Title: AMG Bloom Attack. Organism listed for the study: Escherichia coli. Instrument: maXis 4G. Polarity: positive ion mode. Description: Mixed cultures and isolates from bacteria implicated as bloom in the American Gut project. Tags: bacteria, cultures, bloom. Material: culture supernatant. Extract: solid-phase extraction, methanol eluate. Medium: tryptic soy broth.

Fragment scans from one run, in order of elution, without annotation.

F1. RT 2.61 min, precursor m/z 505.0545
86.0540 9
136.0090 19
226.0075 6
229.0429 100
230.0016 27
230.0452 9
249.0383 10

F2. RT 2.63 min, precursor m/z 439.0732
86.0533 52
116.0121 27
183.0582 66
211.0390 100
212.0413 12
213.0546 11
229.0407 43
324.0667 59
326.0454 46
439.0732 73

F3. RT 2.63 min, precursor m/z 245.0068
98.0104 6
120.0213 57
121.0238 4
130.9829 3
152.9895 4
153.9973 30
154.9982 3
172.0258 6
217.0267 6
245.0071 100

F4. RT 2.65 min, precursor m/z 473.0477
120.0224 6
217.0285 17
229.0441 100
230.0467 12
245.0100 12
376.0419 7
473.0474 8

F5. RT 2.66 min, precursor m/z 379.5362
102.0087 48
118.0324 100
120.0258 36
143.0526 54
171.0354 41
217.0355 88
226.9992 61
245.0175 82
268.0448 62
344.0259 90

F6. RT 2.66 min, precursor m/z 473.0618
120.0257 7
217.0357 15
229.0507 100
230.0529 11
245.0175 11
376.0533 7
473.0621 7

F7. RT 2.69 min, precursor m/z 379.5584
102.0137 57
118.0391 100
143.0599 52
171.0459 48
217.0474 63
227.0138 49
229.0279 43
245.0304 66
268.0604 60
344.0443 94

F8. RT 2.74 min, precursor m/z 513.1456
120.0474 15
171.1021 30
199.0900 15
217.0736 13
227.0406 9
245.0463 100
246.0494 11
342.0877 10
344.0876 8
455.1400 12

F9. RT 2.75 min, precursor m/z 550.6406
136.0377 30
155.0383 22
183.0991 12
213.0279 10
217.0747 15
230.0500 100
231.0519 11
235.0805 18
337.1310 14
365.1182 20

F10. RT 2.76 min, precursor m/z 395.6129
86.0750 74
116.0407 41
120.0507 39
136.0430 91
155.0431 22
197.0801 19
217.0466 40
217.0797 28
229.0979 100
245.0646 42

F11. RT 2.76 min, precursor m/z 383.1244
86.0740 30
116.0416 100
119.0311 10
134.0384 24
229.0965 10
238.0766 13
255.0990 27
299.0783 22
300.0784 11
368.1476 10

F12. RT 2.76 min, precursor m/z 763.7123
136.0427 9
147.0397 14
155.0429 12
183.1039 12
217.0802 11
230.0577 11
244.0690 100
245.0704 18
337.1408 9
656.1658 11

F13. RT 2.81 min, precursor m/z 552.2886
86.0831 20
183.1204 25
211.1109 34
229.1185 100
230.0766 19
230.1224 12
324.1765 27
342.1843 12
439.2216 10
552.2887 74

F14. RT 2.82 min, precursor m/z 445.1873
127.0703 14
136.0577 100
155.0615 24
217.1055 25
229.1254 63
235.1143 73
245.0960 23
263.1046 18
383.1791 68
399.1505 35

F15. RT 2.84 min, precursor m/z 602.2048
86.0882 19
116.0589 55
120.0685 42
167.0650 41
217.1120 100
245.1046 51
340.0992 82
360.1557 81
459.1615 42
487.1564 31

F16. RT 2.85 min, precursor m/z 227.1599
86.0906 52
114.0835 19
126.0861 2
154.1504 7
155.1535 3
176.0193 3
182.1407 25
183.1534 3
199.1654 13
227.1607 100

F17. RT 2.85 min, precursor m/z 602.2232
116.0622 51
120.0711 23
167.0711 22
217.1182 86
229.1404 18
245.1120 55
340.1105 63
360.1671 100
459.1726 35
487.1681 31

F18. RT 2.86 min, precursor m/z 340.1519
86.0938 6
107.0452 12
116.0654 9
168.0450 12
212.1110 10
219.0891 4
233.1053 7
234.1151 66
235.1175 8
340.1514 100

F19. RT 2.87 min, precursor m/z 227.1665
86.0918 40
112.1072 9
114.0880 20
138.0782 6
152.0560 10
154.1539 18
182.1405 14
199.1722 10
208.0826 8
227.1668 100

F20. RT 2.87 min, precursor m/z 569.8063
86.0938 58
120.0753 31
215.1290 27
217.1281 27
227.0936 32
229.1448 58
230.1039 27
245.1020 100
358.1842 40
360.1778 47

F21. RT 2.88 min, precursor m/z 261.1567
86.0941 9
107.0476 8
113.0306 6
120.0790 100
155.0783 5
188.1399 14
216.1344 8
220.1148 6
233.1631 29
261.1566 77

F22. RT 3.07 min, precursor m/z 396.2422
126.0899 18
154.0845 30
185.1070 21
212.1163 100
223.0871 30
223.1427 22
229.1534 73
269.1505 19
325.1992 27
353.1979 70

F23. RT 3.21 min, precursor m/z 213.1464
115.0982 2
123.0857 2
127.0718 2
133.0317 2
140.1454 2
167.0821 2
171.0940 2
171.1053 2
180.0478 2
213.1456 100

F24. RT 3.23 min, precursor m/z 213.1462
84.9589 5
86.0949 15
123.0807 4
149.1099 5
154.0602 5
168.1417 4
183.1397 4
184.1563 5
198.0755 5
213.1464 100

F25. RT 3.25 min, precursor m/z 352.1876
96.0805 6
123.0551 10
179.1180 59
180.1203 6
235.1073 100
236.1091 6
307.2029 6
352.1866 34

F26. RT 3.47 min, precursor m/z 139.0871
96.0631 9
108.0702 27
109.0735 28
113.1066 10
115.0046 5
121.0565 5
121.0727 22
121.0914 14
139.0882 100

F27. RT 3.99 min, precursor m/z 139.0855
74.9688 8
96.0814 15
105.0424 10
108.0630 7
109.0758 13
121.0695 16
122.0625 9
126.0433 9
129.0630 7
139.0836 100

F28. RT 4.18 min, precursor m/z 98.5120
87.0046 100
88.0018 10
90.9416 10
91.0722 5
95.0116 12
96.0072 82

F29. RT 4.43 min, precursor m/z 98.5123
87.0033 52
88.0260 11
96.0091 100

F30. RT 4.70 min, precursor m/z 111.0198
78.0004 9
87.0032 21
88.0033 39
89.0095 10
96.0050 13
97.0095 100
97.0285 27
98.0067 26
105.0137 11
106.0145 56

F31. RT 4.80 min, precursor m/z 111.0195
77.9975 6
87.0061 6
88.0068 32
88.0251 6
96.0099 19
97.0082 100
98.0087 15
104.8559 6
106.0143 76
109.0195 10

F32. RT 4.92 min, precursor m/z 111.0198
87.0039 31
88.0062 30
88.0735 6
96.0096 29
97.0086 100
98.0082 20
100.0106 7
106.0126 42
107.0133 7
109.0235 7

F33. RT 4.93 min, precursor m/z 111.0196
79.0192 7
87.0025 11
88.0045 17
97.0096 100
100.0129 4
106.0153 33
107.0120 8
109.0231 13

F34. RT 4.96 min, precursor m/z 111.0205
79.9996 7
87.0035 20
88.0038 31
89.0031 7
96.0107 10
97.0081 100
98.0073 21
106.0134 46
107.0119 10
109.0197 5

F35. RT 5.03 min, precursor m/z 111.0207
79.9909 5
87.0037 7
88.0029 24
96.0103 12
96.9748 6
97.0088 61
98.0057 11
100.0106 5
106.0137 100
107.0126 25

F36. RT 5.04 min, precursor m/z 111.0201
78.0017 7
78.9974 8
88.0033 34
89.0006 12
93.0091 8
96.0089 26
97.0078 59
98.0057 18
98.8879 6
106.0147 100

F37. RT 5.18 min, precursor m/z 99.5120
86.0168 15
88.0034 19
88.0219 4
96.0109 9
97.0100 100
97.0280 18
98.0083 15

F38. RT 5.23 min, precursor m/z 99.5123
74.9347 7
87.0056 12
88.0050 16
96.0089 27
96.9884 6
97.0097 100

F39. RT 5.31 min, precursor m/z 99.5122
78.9991 9
79.0171 9
87.0002 8
88.0040 32
97.0097 100
98.0081 11

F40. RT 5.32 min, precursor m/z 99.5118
88.0043 29
88.0236 19
90.9459 5
96.0095 9
97.0076 100
97.0278 11
98.0048 9

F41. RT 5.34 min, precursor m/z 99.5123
74.9271 7
79.0199 20
87.0023 16
87.9877 9
88.0073 15
88.0192 14
88.9973 16
96.8555 14
97.0084 100

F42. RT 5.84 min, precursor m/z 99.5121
74.9320 9
88.0059 29
88.9988 12
97.0100 100
97.0440 15
97.0951 10
97.9376 7
98.0078 11

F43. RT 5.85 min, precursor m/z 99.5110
74.9366 14
88.0051 27
97.0078 100
98.0062 24

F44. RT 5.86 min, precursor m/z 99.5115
79.9996 8
88.0032 10
97.0079 100
98.0042 17

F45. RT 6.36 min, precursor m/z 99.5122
74.9373 7
88.0024 20
88.0210 6
93.9434 8
96.0090 8
96.9816 13
97.0100 100
98.0071 11

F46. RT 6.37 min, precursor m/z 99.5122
74.9382 4
88.0052 27
92.9583 7
97.0089 100
97.0310 9
98.0078 16

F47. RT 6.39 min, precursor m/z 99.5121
88.0047 18
88.0224 7
93.0031 6
97.0091 100

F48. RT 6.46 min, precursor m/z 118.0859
74.9348 6
93.9470 7
96.9272 4
104.9392 4
112.9575 5
114.9794 7
118.0841 100

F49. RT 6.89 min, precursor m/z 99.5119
83.9993 13
87.0065 9
87.9917 13
88.0045 26
96.9067 12
97.0099 100
98.0058 20

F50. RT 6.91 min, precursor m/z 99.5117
79.0002 17
88.0042 94
89.0028 14
89.9534 8
97.0095 100

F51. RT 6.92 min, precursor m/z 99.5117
88.0046 15
97.0089 100
98.0097 11

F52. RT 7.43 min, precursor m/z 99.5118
88.0053 74
97.0098 100
97.9957 28

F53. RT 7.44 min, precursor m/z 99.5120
78.9990 7
88.0050 9
97.0098 100
98.0057 24

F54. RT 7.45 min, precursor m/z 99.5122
88.0046 27
97.0087 100
98.0080 10

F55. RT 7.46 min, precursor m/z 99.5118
76.9328 9
88.0037 7
92.9465 5
97.0078 100
98.0052 12

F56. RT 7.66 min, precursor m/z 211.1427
86.0951 52
99.0458 85
114.0892 82
119.0794 52
124.0466 79
138.1248 58
151.1433 94
160.0943 70
168.0795 100
183.1374 70

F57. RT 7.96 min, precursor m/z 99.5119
88.0040 28
97.0101 100
98.0083 23

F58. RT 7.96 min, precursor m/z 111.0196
88.0031 29
88.9992 6
97.0083 100
98.0101 9
106.0135 51
107.0085 12
111.0191 6

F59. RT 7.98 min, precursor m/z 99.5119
88.0037 13
96.9586 8
97.0086 100
98.0065 29

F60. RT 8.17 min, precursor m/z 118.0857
76.9341 12
94.9441 21
94.9589 8
102.9470 5
118.0875 100

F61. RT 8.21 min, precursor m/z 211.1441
80.9501 16
86.0991 15
101.1028 9
151.1444 13
155.1550 9
180.0633 11
183.1557 9
184.1449 12
194.1719 10
211.1409 100

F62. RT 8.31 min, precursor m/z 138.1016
95.0591 12
98.0620 17
109.0684 17
116.9690 9
121.0755 25
138.1005 100

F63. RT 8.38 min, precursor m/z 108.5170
86.0083 100
88.0040 57
97.0099 71
98.8679 40

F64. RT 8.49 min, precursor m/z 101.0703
85.0267 8
101.0703 100

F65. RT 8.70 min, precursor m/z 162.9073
80.0463 90
94.9418 71
106.0662 90
117.9777 100
124.0831 68
125.0879 74
133.9733 97
147.0640 81
147.0927 94
151.9904 100

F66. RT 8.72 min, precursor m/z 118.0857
94.9460 6
118.0850 100

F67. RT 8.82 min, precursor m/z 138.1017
84.0414 8
92.0501 9
96.0561 9
97.0365 10
108.0641 10
110.0622 9
120.0832 9
121.0635 17
122.0740 18
138.0983 100

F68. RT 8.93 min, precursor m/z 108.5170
98.5087 96
108.5192 100

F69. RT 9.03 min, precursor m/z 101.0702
101.0715 100
101.1041 24
101.3888 5

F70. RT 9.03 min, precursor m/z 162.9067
83.0581 33
107.0892 51
122.0880 60
123.0774 25
124.0877 100
146.0624 56
148.0934 49
162.9053 25

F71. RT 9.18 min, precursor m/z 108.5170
108.0540 25
108.0780 100

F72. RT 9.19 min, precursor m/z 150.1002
80.0514 14
81.0681 11
109.0767 14
110.0587 14
110.0752 12
111.0727 12
124.0829 15
132.0729 21
133.0708 19
150.1028 100

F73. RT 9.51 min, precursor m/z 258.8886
90.9755 100
141.0487 13
177.0729 11
193.0033 12
198.1375 11
201.1073 10
203.0676 10
231.1881 13
257.1409 11
257.1629 19

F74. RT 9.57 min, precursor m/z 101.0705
100.0768 8
101.0696 100
101.1045 6

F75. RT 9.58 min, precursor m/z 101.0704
84.0425 15
101.0694 100

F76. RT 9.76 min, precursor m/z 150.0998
80.9452 20
108.0751 12
108.9078 10
110.0831 20
122.0856 9
124.0868 13
132.0814 12
133.0819 10
134.0761 12
150.1023 100

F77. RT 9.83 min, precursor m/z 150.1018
80.9369 14
80.9453 16
91.0553 10
107.0547 5
109.0738 30
111.0902 12
134.0953 12
136.1016 9
150.1057 100

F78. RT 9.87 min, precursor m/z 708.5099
327.0786 25
383.1402 14
439.2025 36
495.2657 68
496.2667 16
551.3306 15
607.3915 23
663.4546 100
664.4571 42
708.5099 12

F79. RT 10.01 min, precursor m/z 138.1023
95.0577 9
96.0812 4
97.0756 8
120.0423 4
120.0775 7
121.0657 2
122.0763 4
138.1005 100

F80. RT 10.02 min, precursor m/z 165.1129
83.0593 5
107.0587 28
124.0859 100
134.0674 8
134.9617 5
136.0899 5
146.0857 5
148.0887 35
149.0941 7
165.1102 54

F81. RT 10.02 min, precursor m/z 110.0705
87.0017 5
88.0039 46
93.0010 6
96.0062 5
97.0092 52
97.9979 5
100.0101 4
106.0137 48
107.0098 14
110.0695 100

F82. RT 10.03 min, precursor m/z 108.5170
74.9324 8
79.9449 8
87.0047 25
87.0846 14
88.0046 14
96.0072 35
97.0099 100
98.0095 14
103.9513 8
106.0145 82

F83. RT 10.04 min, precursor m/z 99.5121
74.9366 5
78.9983 5
88.0033 31
97.0093 100
98.0065 19

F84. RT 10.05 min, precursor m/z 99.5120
87.0040 12
88.0036 37
89.0015 7
96.0103 15
97.0094 100
98.0091 19

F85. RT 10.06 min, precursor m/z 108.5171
77.9987 6
87.0040 94
95.0112 10
96.0088 100
97.0091 8
97.0246 5
98.0134 6
99.0136 9
105.0142 15
106.0147 9

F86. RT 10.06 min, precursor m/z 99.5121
74.9322 5
87.0040 24
88.0050 36
92.9451 7
96.0086 48
97.0095 100
98.0051 18

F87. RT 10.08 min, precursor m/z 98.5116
77.9989 7
86.0064 9
87.0037 97
88.0046 7
95.0115 5
96.0088 100
97.0086 36

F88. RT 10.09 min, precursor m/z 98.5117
87.0038 69
88.0040 7
95.0112 6
96.0088 100
97.0097 7

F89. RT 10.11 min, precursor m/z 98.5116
77.9973 5
87.0042 74
90.9470 5
95.0118 6
96.0088 100
97.0088 11

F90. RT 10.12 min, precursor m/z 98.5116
77.9987 4
87.0035 95
88.0055 5
95.0112 5
96.0088 100
97.0092 10

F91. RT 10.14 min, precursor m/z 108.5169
86.0061 10
87.0037 100
95.0114 8
96.0088 99
105.0150 15

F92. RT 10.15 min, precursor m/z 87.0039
86.0056 100
87.0035 53

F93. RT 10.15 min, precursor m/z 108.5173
78.0008 5
86.0052 11
87.0041 100
90.9487 6
95.0111 9
96.0088 100
105.0137 15

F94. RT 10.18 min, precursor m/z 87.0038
86.0066 100
86.9529 7
86.9990 14
87.2654 5

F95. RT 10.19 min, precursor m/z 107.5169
86.0066 100
86.0807 10
87.0040 28
89.9410 9
90.9676 12
95.0125 75
96.0111 54
97.0232 9
97.9535 14
105.0139 38

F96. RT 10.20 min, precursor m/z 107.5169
77.0052 9
86.0058 51
87.0029 13
88.9331 14
95.0110 100
96.0094 25
98.0115 14
101.0235 10
104.0139 13
105.0130 10

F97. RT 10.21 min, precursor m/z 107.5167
76.9971 19
86.0055 91
87.0041 78
88.9327 7
89.9351 7
90.9463 6
95.0111 100
96.0103 43
105.0099 8

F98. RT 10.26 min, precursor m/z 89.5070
77.9981 5
87.0037 100

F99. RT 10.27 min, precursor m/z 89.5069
77.9986 4
86.0068 5
87.0036 100

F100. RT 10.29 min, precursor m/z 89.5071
86.0061 5
87.0041 100

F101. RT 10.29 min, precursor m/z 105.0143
79.0552 50
86.0057 65
88.9291 50
89.9619 48
90.0192 100
90.9486 29
94.9435 67
95.0493 69
102.0452 62
103.0387 58

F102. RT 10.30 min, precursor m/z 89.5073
77.9990 5
86.0060 4
87.0041 100

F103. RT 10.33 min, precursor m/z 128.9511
75.9268 18
84.9599 26
86.9352 16
88.9299 20
90.9475 46
105.0108 19
108.9590 18
113.9586 17
118.9504 29
128.9526 100

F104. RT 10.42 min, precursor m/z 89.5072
87.0039 100

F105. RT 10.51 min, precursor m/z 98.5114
77.9979 4
87.0040 62
96.0087 100

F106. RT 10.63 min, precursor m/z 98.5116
87.0033 74
90.9469 8
96.0091 100

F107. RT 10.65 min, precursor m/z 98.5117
87.0037 98
87.0997 4
96.0086 100

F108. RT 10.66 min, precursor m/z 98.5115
87.0042 100
96.0094 67

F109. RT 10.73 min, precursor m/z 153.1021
108.9990 11
110.0062 11
110.9754 9
113.9619 26
120.9661 10
129.9870 13
130.0079 12
131.9701 28
135.0805 10
153.0995 100

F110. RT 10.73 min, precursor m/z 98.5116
77.9959 6
87.0057 37
96.0078 100

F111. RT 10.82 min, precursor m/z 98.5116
74.9973 6
87.0029 83
90.9453 18
96.0085 100

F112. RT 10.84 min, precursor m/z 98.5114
86.0062 6
87.0034 100
90.9465 11
96.0087 87

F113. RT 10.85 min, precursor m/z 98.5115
77.9985 11
87.0025 98
89.0013 10
89.9717 6
90.1152 12
90.9438 9
96.0089 100
97.0063 9

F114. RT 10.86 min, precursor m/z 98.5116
87.0037 66
88.1052 5
96.0092 100
97.0037 13

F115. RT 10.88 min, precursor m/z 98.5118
77.9875 9
77.9988 22
87.0034 100
90.9418 9
93.9343 10
96.0082 80

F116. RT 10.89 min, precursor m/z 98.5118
87.0027 100
90.9479 9
96.0108 57
97.0093 21

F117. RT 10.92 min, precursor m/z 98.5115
77.9980 9
87.0027 63
88.0059 4
96.0086 100

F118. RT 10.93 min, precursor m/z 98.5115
79.0162 8
87.0023 60
90.9474 5
93.0224 7
96.0093 100
97.0093 7
